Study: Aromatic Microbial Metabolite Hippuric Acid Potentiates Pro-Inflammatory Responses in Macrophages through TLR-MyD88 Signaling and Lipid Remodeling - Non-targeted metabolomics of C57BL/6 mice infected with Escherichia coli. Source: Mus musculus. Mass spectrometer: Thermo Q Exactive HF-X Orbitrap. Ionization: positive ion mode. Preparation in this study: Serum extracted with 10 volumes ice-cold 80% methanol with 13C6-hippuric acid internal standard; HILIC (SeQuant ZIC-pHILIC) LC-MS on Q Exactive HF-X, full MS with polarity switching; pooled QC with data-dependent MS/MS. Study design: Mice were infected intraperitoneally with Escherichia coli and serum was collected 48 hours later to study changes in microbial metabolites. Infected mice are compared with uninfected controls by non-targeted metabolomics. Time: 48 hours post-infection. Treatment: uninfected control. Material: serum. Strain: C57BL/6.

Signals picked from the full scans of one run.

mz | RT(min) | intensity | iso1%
393.1696 | 7.91 | 1.7e6 | -
212.1016 | 7.91 | 1.7e6 | -
212.0897 | 7.91 | 1.4e6 | -
183.0789 | 7.91 | 1.2e6 | -
210.0800 | 7.91 | 9.0e5 | -
156.0747 | 7.91 | 8.8e5 | -
98.0780 | 7.91 | 8.2e5 | -
241.1552 | 7.91 | 7.3e5 | -
101.0696 | 7.91 | 7.1e5 | -
373.1829 | 7.91 | 6.8e5 | -
285.1449 | 7.91 | 4.4e5 | -
244.1184 | 7.91 | 4.1e5 | -
256.0820 | 7.93 | 6.6e6 | 17
124.0397 | 7.93 | 4.7e6 | -
144.1023 | 7.93 | 4.5e6 | -
148.0972 | 7.93 | 3.4e6 | -
134.0815 | 7.93 | 2.0e6 | -
212.1004 | 7.93 | 1.7e6 | -
194.1180 | 7.93 | 1.7e6 | -
182.0878 | 7.93 | 8.9e5 | -
260.0590 | 7.93 | 7.2e5 | -
182.0625 | 7.93 | 7.1e5 | -
180.0694 | 7.93 | 6.1e5 | -
176.0922 | 7.93 | 6.1e5 | -
223.1081 | 7.93 | 5.4e5 | -
129.0659 | 7.93 | 5.3e5 | -
536.1661 | 7.93 | 4.5e5 | -
181.0337 | 7.95 | 4.0e6 | -
162.0766 | 7.95 | 3.9e6 | 7
175.1081 | 7.95 | 2.9e6 | -
182.0773 | 7.95 | 1.9e6 | -
79.0214 | 7.95 | 5.5e5 | -
340.1257 | 7.95 | 4.5e5 | -
212.0709 | 7.95 | 4.4e5 | -
180.1599 | 7.95 | 3.8e5 | -
173.1653 | 7.95 | 3.3e5 | -
59.0607 | 7.97 | 3.2e6 | -
156.0751 | 7.97 | 7.1e5 | -
150.0765 | 7.97 | 3.6e5 | -
171.1384 | 7.97 | 3.0e5 | -
262.1290 | 7.99 | 4.0e6 | 11
282.1200 | 7.99 | 3.3e6 | 12
255.1344 | 7.99 | 8.4e5 | -
339.0776 | 7.99 | 5.0e5 | -
188.0357 | 7.99 | 4.6e5 | -
102.0553 | 7.99 | 4.1e5 | -
106.0752 | 7.99 | 3.4e5 | -
400.9992 | 7.99 | 3.3e5 | -
142.1173 | 7.99 | 3.2e5 | -
88.0759 | 8.01 | 4.9e6 | -
159.0517 | 8.01 | 2.1e6 | -
276.1194 | 8.01 | 1.6e6 | -
172.0675 | 8.01 | 1.2e6 | -
212.1034 | 8.01 | 6.3e5 | -
111.0444 | 8.01 | 5.4e5 | -
298.1014 | 8.01 | 4.2e5 | -
212.0898 | 8.02 | 1.6e6 | -
219.0481 | 8.02 | 8.0e5 | -
129.0549 | 8.02 | 7.6e5 | -
361.1721 | 8.02 | 6.4e5 | -
165.0762 | 8.02 | 4.3e5 | -
277.0899 | 8.02 | 3.2e5 | -
234.0776 | 8.04 | 5.7e6 | 8
180.0871 | 8.04 | 3.8e6 | -
100.0760 | 8.04 | 1.3e6 | -
250.0514 | 8.04 | 7.9e5 | -
387.0196 | 8.04 | 6.6e5 | -
309.0423 | 8.04 | 5.0e5 | -
193.1340 | 8.04 | 4.6e5 | -
212.0720 | 8.04 | 4.5e5 | -
81.0450 | 8.04 | 3.4e5 | -
205.0688 | 8.06 | 6.7e6 | 6
129.0662 | 8.06 | 2.2e6 | -
58.0655 | 8.06 | 2.0e6 | -
127.0505 | 8.06 | 1.1e6 | -
200.1133 | 8.06 | 8.0e5 | -
158.0816 | 8.06 | 6.1e5 | -
338.3422 | 8.06 | 4.7e5 | -
304.0870 | 8.06 | 3.9e5 | -
152.1002 | 8.06 | 3.1e5 | -
418.1574 | 8.08 | 3.0e6 | 19
144.9825 | 8.08 | 2.9e6 | -
334.1402 | 8.08 | 2.2e6 | 20
183.0868 | 8.08 | 1.6e6 | -
195.0884 | 8.08 | 8.9e5 | -
149.0601 | 8.08 | 4.7e5 | -
246.1453 | 8.08 | 3.9e5 | -
147.0655 | 8.08 | 3.4e5 | -
286.1402 | 8.10 | 5.5e6 | 13
195.1232 | 8.10 | 3.0e6 | -
248.1133 | 8.10 | 2.3e6 | 13
112.0760 | 8.10 | 1.4e6 | -
146.9807 | 8.10 | 1.3e6 | -
212.0900 | 8.10 | 1.2e6 | -
70.0654 | 8.10 | 1.1e6 | -
176.1053 | 8.10 | 8.3e5 | -
284.1345 | 8.10 | 7.6e5 | -
440.2067 | 8.10 | 5.6e5 | -
333.1694 | 8.10 | 5.5e5 | -
111.0556 | 8.10 | 4.4e5 | -
